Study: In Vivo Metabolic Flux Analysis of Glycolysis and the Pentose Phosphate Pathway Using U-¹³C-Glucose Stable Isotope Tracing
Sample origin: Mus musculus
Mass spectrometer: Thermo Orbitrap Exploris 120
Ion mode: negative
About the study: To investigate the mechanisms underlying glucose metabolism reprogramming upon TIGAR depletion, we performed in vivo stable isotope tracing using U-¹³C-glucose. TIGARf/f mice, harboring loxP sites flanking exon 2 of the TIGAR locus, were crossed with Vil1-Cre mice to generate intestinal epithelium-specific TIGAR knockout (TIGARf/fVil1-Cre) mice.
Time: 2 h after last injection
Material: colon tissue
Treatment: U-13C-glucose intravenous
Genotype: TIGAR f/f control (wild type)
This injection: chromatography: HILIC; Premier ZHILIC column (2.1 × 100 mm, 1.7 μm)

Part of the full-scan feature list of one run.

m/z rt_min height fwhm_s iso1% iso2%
158.9391 3.81 4.4e5 3 - -
119.0170 3.81 4.1e5 3 - -
208.1190 3.82 1.9e6 5 9 -
236.9713 3.82 1.7e6 5 - -
204.1241 3.82 5.1e5 7 - -
105.0193 3.82 3.1e5 2 - -
164.0928 3.83 2.8e5 5 - -
115.0513 3.83 2.3e5 2 - -
116.9286 3.84 7.4e5 3 - -
235.9788 3.84 2.8e5 17 - -
141.0170 3.85 1.6e6 1 - -
134.0472 3.85 3.8e5 5 - -
396.2180 3.85 3.3e5 13 30 -
102.0561 3.86 3.2e5 3 - -
137.0357 3.86 2.3e5 5 9 -
218.9583 3.86 2.3e5 17 - -
116.9286 3.88 2.0e6 2 - -
242.0435 3.88 8.3e5 4 - -
173.0568 3.88 6.5e5 3 - -
166.0292 3.88 3.7e5 1 - -
134.0472 3.88 3.6e5 1 - -
87.0087 3.88 4.2e5 3 - -
117.9287 3.88 2.5e5 3 - -
236.9713 3.90 1.7e6 8 - -
134.0472 3.90 3.3e5 3 - -
166.0292 3.91 9.8e5 2 4 -
87.0087 3.91 5.0e5 1 - -
142.9986 3.91 3.1e5 2 - -
154.9474 3.91 2.6e5 9 - -
283.0685 3.91 2.3e5 3 18 -
194.9059 3.91 9.7e5 2 - -
191.9838 3.91 7.4e5 18 - -
236.9529 3.92 2.5e5 3 - -
117.9287 3.92 4.8e5 2 - -
145.0143 3.92 4.8e5 2 - -
92.0345 3.93 6.5e5 11 - -
103.0037 3.93 4.1e5 3 - -
179.0561 3.94 1.6e6 2 - -
350.1093 3.94 1.1e6 6 18 8
108.0294 3.94 5.4e5 4 - -
300.0395 3.94 1.3e6 4 10 6
203.0231 3.94 7.2e5 17 - -
87.0087 3.95 6.5e5 3 8 -
139.0513 3.95 5.7e5 1 8 -
71.0139 3.95 3.7e5 3 - -
179.0561 3.95 2.2e6 2 10 2
105.0193 3.95 2.1e6 6 8 6
129.0194 3.95 1.1e6 9 8 -
108.0294 3.95 5.3e5 2 - -
173.0092 3.95 5.2e5 5 11 -
99.0088 3.95 3.5e5 4 - -
146.0823 3.95 1.3e6 2 7 -
142.9986 3.95 6.8e5 4 - -
103.0037 3.95 4.8e5 4 - -
220.1191 3.95 3.7e5 3 10 -
190.9860 3.95 3.0e5 14 - -
183.0663 3.96 8.5e5 4 10 21
75.0088 3.96 3.2e5 5 - -
182.0571 3.96 2.9e5 3 14 -
277.9843 3.96 2.4e5 3 - -
168.0244 3.97 1.6e6 1 - -
124.0152 3.97 6.3e5 1 - -
149.0455 3.97 4.2e5 3 8 -
130.0510 3.97 6.8e5 3 7 -
236.9768 3.97 4.3e5 18 - -
160.9355 3.97 3.5e5 7 - -
117.9287 3.98 5.5e5 2 - -
166.0133 3.98 2.8e5 4 - -
114.9341 3.99 2.7e5 7 - -
221.9844 3.99 2.7e5 2 - -
194.9058 3.99 1.9e6 2 - -
124.0151 3.99 1.5e6 2 6 -
226.9964 3.99 3.4e5 5 - -
195.9058 3.99 3.2e5 2 - -
158.9391 4.00 2.0e6 9 2 -
245.0125 4.00 1.5e6 4 9 -
335.0495 4.00 1.5e6 2 16 -
79.9573 4.00 1.3e6 1 - -
115.0037 4.00 8.3e5 1 - -
817.8730 4.00 7.1e5 1 - -
168.0181 4.00 6.2e5 3 8 -
114.9493 4.00 3.2e5 8 - -
384.9299 4.00 2.5e5 1 - -
226.9289 4.00 1.0e6 1 - -
592.9269 4.00 8.2e5 1 - -
205.9220 4.00 7.0e5 1 - -
593.9245 4.00 6.1e5 1 - -
341.9162 4.00 5.5e5 2 - -
594.9223 4.00 4.8e5 1 34 28
135.8947 4.00 4.0e5 1 - -
300.9673 4.00 3.3e5 4 - -
574.9632 4.00 3.0e5 2 - -
71.0138 4.01 1.0e6 2 6 -
396.0060 4.01 7.0e5 2 21 26
364.9628 4.01 3.0e5 4 - -
430.9541 4.01 1.9e6 3 - -
158.9391 4.01 1.4e6 5 - -
88.0404 4.01 1.3e6 1 - -
115.0037 4.01 1.1e6 3 - -
537.0073 4.01 8.6e5 3 - -
243.9317 4.01 7.2e5 2 - -
267.9462 4.01 6.7e5 2 31 -
165.0054 4.01 6.1e5 2 - -
787.0367 4.01 5.1e5 2 16 37
264.9519 4.01 5.0e5 2 - -
99.9258 4.01 4.6e5 4 - -
432.9497 4.01 3.5e5 2 - -
249.9358 4.01 3.3e5 2 - -
912.0510 4.01 3.3e5 2 - -
240.8708 4.01 2.8e5 3 - -
331.0127 4.01 2.3e5 4 - -
136.8917 4.02 2.0e6 3 - -
154.9442 4.02 7.1e5 3 - -
411.9926 4.02 4.0e5 2 - -
245.9396 4.02 4.0e5 3 - -
227.9291 4.02 3.6e5 3 - -
266.0190 4.02 3.5e5 4 - -
132.9002 4.02 3.0e5 2 - -
662.0220 4.02 2.9e5 2 - -
805.9987 4.02 2.8e5 2 - -
198.9340 4.02 2.3e5 2 - -
119.9761 4.02 7.4e5 3 - -
135.8948 4.02 7.0e5 2 - -
110.9544 4.02 2.7e5 1 - -
223.9326 4.03 1.8e6 3 12 5
429.9564 4.03 1.1e6 4 - -
999.1095 4.03 6.1e5 2 24 39
187.9115 4.03 2.4e5 2 - -
874.0953 4.03 1.8e6 2 28 35
624.0660 4.03 1.6e6 2 14 23
141.9602 4.03 4.6e5 3 - -
365.9606 4.03 4.2e5 3 - -
206.9221 4.03 3.7e5 3 - -
554.9711 4.04 3.4e5 2 - -
270.0289 4.04 2.3e5 2 - -
755.1351 4.04 8.6e5 2 16 -
431.9513 4.04 5.7e5 4 - -
150.0231 4.04 2.7e5 3 - -
121.9918 4.04 2.7e5 3 - -
229.9874 4.05 2.2e6 3 6 -
202.0788 4.05 1.9e6 5 15 -
203.0866 4.05 1.1e6 5 - -
880.1502 4.05 6.3e5 2 30 18
106.9808 4.05 5.7e5 3 - -
81.9531 4.05 4.7e5 3 - -
112.0517 4.05 1.5e6 5 - -
191.0197 4.05 1.3e6 4 22 -
630.1207 4.05 1.3e6 2 16 19
111.0088 4.05 4.7e5 3 - -
886.2050 4.05 3.1e5 2 - -
355.0020 4.05 3.0e5 3 - -
80.9652 4.05 2.8e5 4 - -
505.1061 4.05 1.3e6 2 12 15
125.0045 4.05 1.2e6 3 - -
380.0914 4.05 5.8e5 2 - -
168.9894 4.05 5.1e5 22 - -
201.0710 4.05 4.8e5 5 - -
140.9398 4.05 3.6e5 3 - -
100.9336 4.05 3.0e5 5 - -
892.2592 4.05 2.7e5 1 - -
72.9931 4.06 5.5e5 3 - -
636.1755 4.06 4.2e5 2 - -
185.0125 4.06 3.1e5 2 - -
511.1610 4.06 4.1e5 2 - -
287.9943 4.06 3.9e5 4 - -
437.0088 4.06 3.8e5 3 - -
163.0612 4.06 2.7e5 3 - -
436.0111 4.07 4.5e5 3 - -
332.0446 4.07 3.9e5 5 - -
133.0142 4.07 5.8e5 4 - -
103.0037 4.07 5.0e5 4 - -
101.0244 4.07 4.3e5 4 - -
779.3548 4.07 3.7e5 2 43 -
386.1462 4.07 2.9e5 2 - -
517.2156 4.07 2.8e5 2 - -
247.0009 4.07 2.6e5 3 - -
255.0769 4.07 2.5e5 2 - -
147.0299 4.08 8.6e5 4 - -
136.0333 4.08 4.9e5 5 - -
117.9287 4.08 4.6e5 4 - -
211.0394 4.08 3.3e5 3 - -
648.2853 4.08 3.2e5 2 - -
402.0608 4.08 2.7e5 2 - -
135.0300 4.08 1.5e6 2 - -
443.0637 4.08 5.6e5 2 - -
139.0433 4.08 5.6e5 4 - -
408.1157 4.08 3.6e5 2 17 -
311.9945 4.08 2.4e5 4 - -
299.0876 4.09 1.5e6 2 10 9
293.0328 4.09 1.2e6 2 10 9
449.1184 4.09 5.8e5 2 - -
105.0193 4.09 5.7e5 4 - -
318.0493 4.09 4.9e5 2 - -
414.1705 4.09 4.6e5 2 - -
75.0088 4.09 4.5e5 4 - -
442.0659 4.09 3.1e5 2 - -
317.0513 4.09 3.0e5 2 - -
212.0527 4.09 2.8e5 4 25 -
138.0400 4.09 2.8e5 4 - -
135.0299 4.09 1.6e6 3 - -
209.0303 4.09 6.5e5 4 10 -
183.0663 4.09 6.4e5 2 14 -
189.0880 4.09 3.2e5 2 - -
468.1125 4.09 2.5e5 1 - -
215.0325 4.09 2.5e5 2 - -
271.0040 4.10 2.0e6 4 4 7
277.0588 4.10 1.9e6 2 8 5
283.1136 4.10 1.6e6 2 11 -
466.1236 4.10 6.2e5 3 17 -
436.1131 4.10 2.5e5 1 18 -
276.0274 4.10 2.4e5 2 - -
204.9791 4.10 2.3e5 4 - -
118.0510 4.10 5.1e5 1 - -
85.0295 4.10 2.5e5 4 - -
194.9059 4.11 2.3e6 1 - -
158.9391 4.11 1.7e6 2 - -
165.0405 4.11 1.2e6 2 7 -
126.0032 4.11 1.1e6 1 - -
117.9287 4.11 7.4e5 1 - -
173.0092 4.11 5.7e5 2 - -
142.9986 4.11 5.4e5 2 - -
99.0087 4.11 4.1e5 3 - -
226.9965 4.11 4.1e5 2 - -
265.1480 4.11 4.0e5 2 - -
208.9851 4.11 3.7e5 2 - -
159.9392 4.11 3.6e5 3 - -
154.9474 4.11 3.5e5 1 - -
160.9356 4.11 3.5e5 1 - -
114.9341 4.11 3.1e5 2 - -
195.9059 4.11 2.9e5 1 - -
172.9580 4.11 2.8e5 1 - -
92.0345 4.11 6.8e5 12 - -
202.0263 4.11 5.5e5 19 - -
307.0672 4.11 4.6e5 1 - -
239.0773 4.11 4.1e5 1 - -
134.0472 4.11 4.1e5 14 - -
149.0455 4.11 3.6e5 3 - -
271.1026 4.12 1.8e6 1 - -
265.0477 4.12 1.7e6 1 - -
170.0435 4.12 1.7e6 1 - -
208.1191 4.12 1.6e6 1 - -
229.0807 4.12 1.5e6 1 - -
236.9713 4.12 1.4e6 3 - -
119.0171 4.12 9.3e5 1 - -
241.0920 4.12 7.7e5 1 - -
230.0647 4.12 6.2e5 1 - -
235.0371 4.12 5.0e5 1 - -
199.0702 4.12 4.6e5 1 - -
236.9770 4.12 4.1e5 5 - -
221.0308 4.12 3.8e5 1 - -
204.1242 4.12 3.6e5 1 - -
244.1020 4.12 2.7e5 1 - -
396.2181 4.12 2.6e5 2 18 -
212.0653 4.12 1.5e6 2 - -
206.0105 4.12 1.3e6 3 - -
580.0589 4.12 1.1e6 2 - -
416.0527 4.12 1.1e6 2 - -
458.0745 4.12 9.7e5 2 - -
173.0535 4.12 5.9e5 1 - -
376.0714 4.12 5.6e5 1 - -
419.0626 4.12 4.5e5 2 - -
337.0599 4.12 4.2e5 1 - -
294.0685 4.12 2.8e5 1 - -
238.9689 4.12 2.5e5 3 - -
498.0557 4.13 1.1e6 1 - -
334.0497 4.13 1.0e6 2 - -
662.0619 4.13 9.2e5 3 - -
744.0652 4.13 8.1e5 1 - -
540.0776 4.13 8.0e5 2 - -
622.0807 4.13 7.4e5 2 - -
370.0165 4.13 6.8e5 2 - -
704.0838 4.13 6.6e5 1 - -
452.0197 4.13 6.1e5 2 - -
534.0226 4.13 5.4e5 2 - -
252.0467 4.13 3.6e5 2 - -
288.0136 4.13 3.1e5 1 - -
320.9970 4.13 2.3e5 2 - -
318.9745 4.13 2.3e5 1 - -
259.0912 4.13 1.8e6 2 - -
403.0001 4.13 7.5e5 4 - -
726.9941 4.13 3.5e5 1 - -
530.0408 4.13 3.4e5 1 - -
780.0318 4.13 3.4e5 2 - -
567.0063 4.14 1.7e6 8 - -
485.0032 4.14 1.1e6 2 - -
282.0571 4.14 1.0e6 6 - -
616.0256 4.14 5.3e5 2 - -
786.0870 4.14 4.6e5 2 - -
400.9838 4.14 4.3e5 3 - -
501.0658 4.14 3.8e5 2 - -
986.0114 4.14 3.5e5 1 - -
740.0032 4.14 2.5e5 1 - -
365.0315 4.14 1.7e6 7 - -
731.0123 4.14 1.3e6 8 34 -
813.0152 4.14 8.7e5 7 - -
856.0783 4.14 6.6e5 3 - -
611.0407 4.14 5.6e5 6 - -
400.9767 4.14 3.4e5 2 - -
606.7415 4.14 2.8e5 1 - -
201.0710 4.14 2.4e6 4 24 -
373.0105 4.14 9.8e5 6 - -
537.0167 4.14 8.8e5 4 - -
79.5607 4.14 7.1e5 4 - -
698.0288 4.14 5.7e5 3 - -
619.0193 4.14 5.3e5 5 - -
650.0129 4.14 4.2e5 2 - -
932.5280 4.14 4.0e5 1 - -
280.9786 4.14 4.0e5 6 - -
410.9872 4.14 3.6e5 3 - -
88.6722 4.14 3.0e5 4 - -
397.9981 4.14 2.7e5 5 - -
1002.0486 4.15 2.0e6 4 61 -
364.0602 4.15 1.9e6 6 - -
74.0247 4.15 1.5e6 4 - -
529.0378 4.15 9.2e5 6 - -
701.0226 4.15 6.9e5 4 - -
119.0543 4.15 6.0e5 3 - -
693.0440 4.15 5.6e5 4 - -
480.0008 4.15 5.3e5 4 - -
116.9725 4.15 5.1e5 5 - -
634.0213 4.15 4.6e5 2 - -
938.0807 4.15 4.2e5 2 - -
76.2561 4.15 4.2e5 2 - -
891.5246 4.15 3.6e5 2 - -
568.0097 4.15 3.5e5 2 - -
82.0035 4.15 3.4e5 2 - -
117.2581 4.15 3.1e5 4 - -
142.0188 4.15 3.0e5 4 - -
692.0723 4.15 1.8e6 6 21 -
88.5607 4.15 1.5e6 5 - -
961.5492 4.15 1.4e6 2 - -
774.0755 4.15 1.2e6 6 32 -
70.4491 4.15 8.1e5 5 - -
97.6723 4.15 7.7e5 4 - -
920.5472 4.15 6.6e5 4 - -
449.0321 4.15 5.6e5 3 - -
606.7316 4.15 5.5e5 3 - -
529.0696 4.15 4.6e5 4 - -
218.9583 4.15 3.0e5 4 - -
444.9848 4.15 2.8e5 2 - -
291.0074 4.16 1.0e6 4 - -
1014.0297 4.16 7.0e5 4 - -
124.0016 4.16 5.7e5 4 - -
96.7571 4.16 4.0e5 5 - -
137.7591 4.16 3.3e5 5 - -
158.9391 4.16 1.6e6 4 - -
203.0822 4.16 1.4e6 3 - -
106.7838 4.16 4.1e5 4 - -
171.0275 4.17 6.8e5 4 - -
891.0254 4.17 5.2e5 3 - -
285.0261 4.17 4.5e5 6 - -
390.0336 4.17 4.2e5 5 - -
455.0137 4.17 5.2e5 6 - -
482.9790 4.17 3.9e5 3 - -
209.0044 4.17 3.2e5 4 - -
141.0246 4.17 2.9e5 4 - -
920.0458 4.18 1.1e6 4 - -
1043.5516 4.18 8.1e5 4 - -
611.0727 4.18 6.4e5 5 - -
973.0279 4.18 6.4e5 5 62 -
362.9818 4.18 4.0e5 4 - -
591.0247 4.18 3.4e5 5 - -
574.9934 4.18 8.1e5 7 - -
127.0013 4.18 7.3e5 6 - -
882.0525 4.18 4.1e5 2 - -
427.0186 4.18 3.8e5 5 - -
821.0027 4.19 1.8e6 7 - -
649.0093 4.19 1.8e6 8 20 -
985.0081 4.19 1.5e6 6 39 -
645.9888 4.19 9.9e5 8 - -
1044.0532 4.19 8.6e5 5 - -
932.0265 4.19 7.1e5 5 - -
1014.5307 4.19 5.3e5 3 - -
895.0183 4.19 4.7e5 6 - -
318.9744 4.19 3.5e5 5 - -
480.9850 4.19 1.8e6 8 - -
738.9996 4.19 1.6e6 7 27 -
809.9956 4.19 5.7e5 6 - -
977.0210 4.19 3.7e5 4 - -
657.9996 4.19 3.3e5 4 - -
564.9853 4.19 3.1e5 7 - -
938.0808 4.19 2.4e5 4 - -
904.0087 4.20 6.1e5 3 - -
99.0063 4.20 3.7e5 2 - -
634.0213 4.20 3.0e5 2 - -
985.5109 4.20 2.8e5 3 - -
482.9873 4.20 1.1e6 6 - -
509.0215 4.20 6.5e5 5 - -
449.0319 4.20 3.1e5 3 - -
644.9909 4.21 6.7e5 7 - -
492.9903 4.21 3.6e5 5 - -
808.9973 4.21 3.5e5 3 - -
317.9767 4.21 2.1e6 11 12 -
903.0056 4.21 2.0e6 6 - -
398.9820 4.21 9.6e5 7 - -
562.9880 4.21 8.6e5 5 - -
727.9920 4.21 7.8e5 3 24 -
345.0155 4.21 3.8e5 8 - -
732.0162 4.21 3.5e5 2 - -
646.9888 4.21 3.5e5 4 - -
